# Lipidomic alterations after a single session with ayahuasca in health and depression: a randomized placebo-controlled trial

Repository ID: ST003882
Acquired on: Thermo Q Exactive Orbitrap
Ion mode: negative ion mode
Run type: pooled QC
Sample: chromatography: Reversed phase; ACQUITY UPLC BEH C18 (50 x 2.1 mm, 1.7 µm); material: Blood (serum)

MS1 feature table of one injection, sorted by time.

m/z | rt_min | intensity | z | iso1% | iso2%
274.9622 | 7.56 | 8.6e4 | - | - | -
451.8750 | 7.56 | 7.9e4 | - | - | -
341.1963 | 7.56 | 7.9e4 | - | - | -
111.0200 | 7.57 | 9.4e4 | - | - | -
145.0869 | 7.57 | 8.3e4 | - | - | -
230.0280 | 7.59 | 1.2e5 | - | - | -
146.9185 | 7.59 | 7.7e4 | - | - | -
140.9724 | 7.60 | 1.3e5 | - | - | -
227.1290 | 7.60 | 1.1e5 | - | - | -
249.1496 | 7.60 | 8.2e4 | - | - | -
146.9598 | 7.61 | 1.5e5 | - | - | -
269.0130 | 7.61 | 9.8e4 | - | - | -
142.0121 | 7.62 | 7.8e4 | - | - | -
434.9322 | 7.63 | 8.9e4 | - | - | -
336.8938 | 7.63 | 8.7e4 | - | - | -
469.3121 | 7.63 | 7.6e4 | - | - | -
217.0898 | 7.65 | 1.1e5 | - | - | -
175.0975 | 7.65 | 8.9e4 | - | - | -
293.9455 | 7.66 | 8.7e4 | - | - | -
165.0408 | 7.66 | 7.7e4 | - | - | -
314.9157 | 7.67 | 1.1e5 | - | - | -
163.0400 | 7.67 | 1.1e5 | - | - | -
410.1626 | 7.67 | 8.8e4 | - | - | -
301.0776 | 7.67 | 8.4e4 | - | - | -
508.8128 | 7.68 | 9.6e4 | - | - | -
225.1132 | 7.68 | 9.5e4 | - | - | -
217.0137 | 7.70 | 2.3e5 | - | - | -
424.8560 | 7.70 | 9.7e4 | - | - | -
406.9362 | 7.72 | 1.0e5 | - | - | -
140.9862 | 7.72 | 8.3e4 | - | - | -
300.0805 | 7.73 | 1.2e5 | - | - | -
332.8838 | 7.73 | 9.6e4 | - | - | -
435.8607 | 7.73 | 8.8e4 | - | - | -
217.0176 | 7.74 | 1.0e5 | - | - | -
280.2362 | 7.74 | 7.6e4 | - | - | -
376.8914 | 7.75 | 9.2e4 | - | - | -
237.9504 | 7.75 | 8.4e4 | - | - | -
287.0444 | 7.75 | 7.6e4 | - | - | -
597.2559 | 7.77 | 9.3e4 | - | - | -
333.1555 | 7.77 | 8.2e4 | - | - | -
396.1460 | 7.78 | 1.0e5 | - | - | -
213.0769 | 7.78 | 8.9e4 | - | - | -
572.8046 | 7.79 | 1.3e5 | - | - | -
125.9000 | 7.80 | 1.2e5 | - | - | -
356.9767 | 7.80 | 1.1e5 | - | - | -
417.3390 | 7.80 | 7.6e4 | - | - | -
393.1711 | 7.82 | 9.4e4 | - | - | -
352.9487 | 7.83 | 1.2e5 | - | - | -
538.9988 | 7.83 | 1.1e5 | - | - | -
341.1961 | 7.84 | 1.1e5 | - | - | -
334.9926 | 7.84 | 8.3e4 | - | - | -
122.0328 | 7.84 | 8.2e4 | - | - | -
218.9632 | 7.85 | 8.8e4 | - | - | -
327.1446 | 7.85 | 8.5e4 | - | - | -
145.0870 | 7.86 | 8.4e4 | - | - | -
470.2604 | 7.88 | 1.4e5 | - | - | -
580.3623 | 7.88 | 1.3e5 | - | - | -
459.2607 | 7.88 | 9.9e4 | - | - | -
255.9604 | 7.88 | 8.9e4 | - | - | -
214.1896 | 7.88 | 8.7e4 | - | - | -
624.2360 | 7.89 | 2.4e5 | - | - | -
116.0798 | 7.89 | 1.2e5 | - | - | -
187.1338 | 7.89 | 1.1e5 | - | - | -
141.0626 | 7.90 | 1.3e5 | - | - | -
487.2092 | 7.90 | 8.8e4 | - | - | -
227.0923 | 7.90 | 8.4e4 | - | - | -
465.2631 | 7.91 | 1.8e5 | - | - | -
129.0193 | 7.91 | 1.4e5 | - | - | -
245.1030 | 7.91 | 9.9e4 | - | - | -
431.2284 | 7.91 | 9.3e4 | - | - | -
231.0874 | 7.91 | 9.1e4 | - | - | -
213.1134 | 7.91 | 7.9e4 | - | - | -
327.2539 | 7.92 | 1.0e5 | - | - | -
433.9555 | 7.92 | 9.2e4 | - | - | -
465.5691 | 7.94 | 1.2e5 | - | - | -
472.2849 | 7.94 | 1.1e5 | - | - | -
452.0726 | 7.94 | 1.1e5 | - | - | -
243.1600 | 7.94 | 1.1e5 | - | - | -
221.0666 | 7.94 | 9.4e4 | - | - | -
283.1914 | 7.94 | 8.5e4 | - | - | -
319.0338 | 7.94 | 8.0e4 | - | - | -
625.2371 | 7.95 | 1.4e5 | - | - | -
301.0777 | 7.95 | 8.6e4 | - | - | -
298.2468 | 7.95 | 8.5e4 | - | - | -
255.1238 | 7.95 | 8.3e4 | - | - | -
141.0111 | 7.96 | 3.0e5 | - | - | -
569.2226 | 7.96 | 1.7e5 | - | - | -
225.1131 | 7.96 | 1.3e5 | - | - | -
223.0281 | 7.96 | 8.6e4 | - | - | -
141.0920 | 7.97 | 1.8e5 | - | - | -
130.9921 | 7.97 | 1.7e5 | - | - | -
241.1445 | 7.97 | 1.3e5 | - | - | -
257.2397 | 7.97 | 1.2e5 | - | - | -
332.8837 | 7.97 | 1.2e5 | - | - | -
403.1963 | 7.97 | 1.2e5 | - | - | -
168.0301 | 7.97 | 1.1e5 | - | - | -
871.6901 | 7.97 | 1.1e5 | - | - | -
382.0300 | 7.97 | 8.3e4 | - | - | -
414.8866 | 7.98 | 2.4e5 | - | - | -
159.1026 | 7.98 | 1.1e5 | - | - | -
241.1809 | 7.98 | 1.1e5 | - | - | -
475.2537 | 7.98 | 1.1e5 | - | - | -
515.2821 | 7.98 | 8.6e4 | - | - | -
440.2506 | 8.00 | 1.1e5 | - | - | -
568.2258 | 8.01 | 1.4e5 | - | - | -
817.5792 | 8.01 | 1.1e5 | - | - | -
375.2025 | 8.01 | 1.0e5 | - | - | -
271.2281 | 8.02 | 1.4e5 | - | - | -
318.0367 | 8.02 | 1.3e5 | - | - | -
390.9140 | 8.02 | 1.1e5 | - | - | -
457.2445 | 8.02 | 1.1e5 | - | - | -
467.2862 | 8.03 | 2.6e5 | - | - | -
300.2626 | 8.03 | 1.7e5 | - | - | -
141.0612 | 8.03 | 1.4e5 | - | - | -
127.9965 | 8.03 | 1.4e5 | - | - | -
341.2694 | 8.03 | 9.6e4 | - | - | -
433.2087 | 8.03 | 9.4e4 | - | - | -
625.2869 | 8.03 | 9.3e4 | - | - | -
449.0984 | 8.03 | 9.0e4 | - | - | -
351.2205 | 8.05 | 1.9e5 | - | - | -
487.2094 | 8.06 | 1.6e5 | - | - | -
597.2556 | 8.06 | 1.4e5 | - | - | -
217.1079 | 8.06 | 1.3e5 | - | - | -
598.2192 | 8.06 | 1.1e5 | - | - | -
259.1551 | 8.06 | 1.1e5 | - | - | -
122.0328 | 8.06 | 9.2e4 | - | - | -
300.0810 | 8.07 | 1.6e5 | - | - | -
407.1865 | 8.08 | 1.2e5 | - | - | -
158.9888 | 8.08 | 1.1e5 | - | - | -
213.0155 | 8.08 | 1.0e5 | - | - | -
285.2073 | 8.08 | 9.8e4 | - | - | -
556.8574 | 8.08 | 9.6e4 | - | - | -
340.2936 | 8.08 | 9.6e4 | - | - | -
280.2362 | 8.09 | 1.9e5 | - | - | -
314.9171 | 8.09 | 1.0e5 | - | - | -
283.1914 | 8.09 | 1.0e5 | - | - | -
317.1604 | 8.11 | 2.0e5 | - | - | -
215.1288 | 8.11 | 1.6e5 | - | - | -
371.2078 | 8.11 | 1.4e5 | - | - | -
113.0608 | 8.11 | 1.3e5 | - | - | -
255.9488 | 8.11 | 9.8e4 | - | - | -
285.0261 | 8.11 | 7.8e4 | - | - | -
387.2029 | 8.12 | 1.5e5 | - | - | -
209.0043 | 8.12 | 1.4e5 | - | - | -
171.0199 | 8.12 | 1.1e5 | - | - | -
137.0274 | 8.13 | 3.5e5 | - | - | -
157.0505 | 8.13 | 1.4e5 | - | - | -
259.1187 | 8.13 | 1.1e5 | - | - | -
323.2207 | 8.13 | 1.0e5 | - | - | -
117.0723 | 8.13 | 7.9e4 | - | - | -
183.0330 | 8.14 | 1.6e5 | - | - | -
329.1604 | 8.14 | 1.4e5 | - | - | -
390.2950 | 8.14 | 1.1e5 | - | - | -
429.2118 | 8.14 | 1.1e5 | - | - | -
466.5765 | 8.14 | 1.0e5 | - | - | -
142.0119 | 8.14 | 9.3e4 | - | - | -
468.5501 | 8.14 | 8.8e4 | - | - | -
522.2382 | 8.15 | 3.4e5 | - | - | -
141.0111 | 8.15 | 3.3e5 | - | - | -
567.2243 | 8.15 | 2.9e5 | - | - | -
357.1917 | 8.15 | 1.6e5 | - | - | -
126.9872 | 8.15 | 1.3e5 | - | - | -
523.2344 | 8.15 | 1.2e5 | - | - | -
445.2425 | 8.17 | 1.9e5 | - | - | -
663.3188 | 8.17 | 1.7e5 | - | - | -
557.2990 | 8.17 | 1.6e5 | - | - | -
466.2651 | 8.17 | 1.6e5 | - | - | -
448.2907 | 8.17 | 1.3e5 | - | - | -
440.2504 | 8.17 | 1.3e5 | - | - | -
294.1788 | 8.17 | 1.1e5 | - | - | -
217.0154 | 8.18 | 2.6e5 | - | - | -
763.5864 | 8.18 | 2.6e5 | - | - | -
563.2744 | 8.18 | 1.7e5 | - | - | -
343.1757 | 8.18 | 1.5e5 | - | - | -
415.2332 | 8.18 | 1.5e5 | - | - | -
529.2684 | 8.18 | 1.4e5 | - | - | -
224.0233 | 8.18 | 8.8e4 | - | - | -
200.1737 | 8.19 | 1.7e5 | - | - | -
245.9968 | 8.19 | 1.7e5 | - | - | -
599.2151 | 8.19 | 1.6e5 | - | - | -
685.5999 | 8.19 | 1.5e5 | - | - | -
112.0016 | 8.19 | 1.4e5 | - | - | -
597.2176 | 8.20 | 3.1e5 | - | - | -
228.0454 | 8.20 | 2.1e5 | - | - | -
257.2395 | 8.20 | 1.9e5 | - | - | -
681.5782 | 8.20 | 1.8e5 | - | - | -
373.1863 | 8.20 | 1.5e5 | - | - | -
302.9990 | 8.20 | 1.5e5 | - | - | -
621.2627 | 8.20 | 1.4e5 | - | - | -
817.5786 | 8.20 | 1.4e5 | - | - | -
229.1079 | 8.20 | 1.2e5 | - | - | -
371.1700 | 8.20 | 1.2e5 | - | - | -
301.1293 | 8.20 | 1.1e5 | - | - | -
246.9941 | 8.20 | 1.1e5 | - | - | -
548.2577 | 8.22 | 4.5e5 | - | - | -
465.0415 | 8.22 | 3.4e5 | - | - | -
465.5818 | 8.22 | 3.0e5 | - | - | -
857.5176 | 8.22 | 2.3e5 | - | - | -
196.9942 | 8.22 | 1.9e5 | - | - | -
551.3426 | 8.22 | 1.4e5 | - | - | -
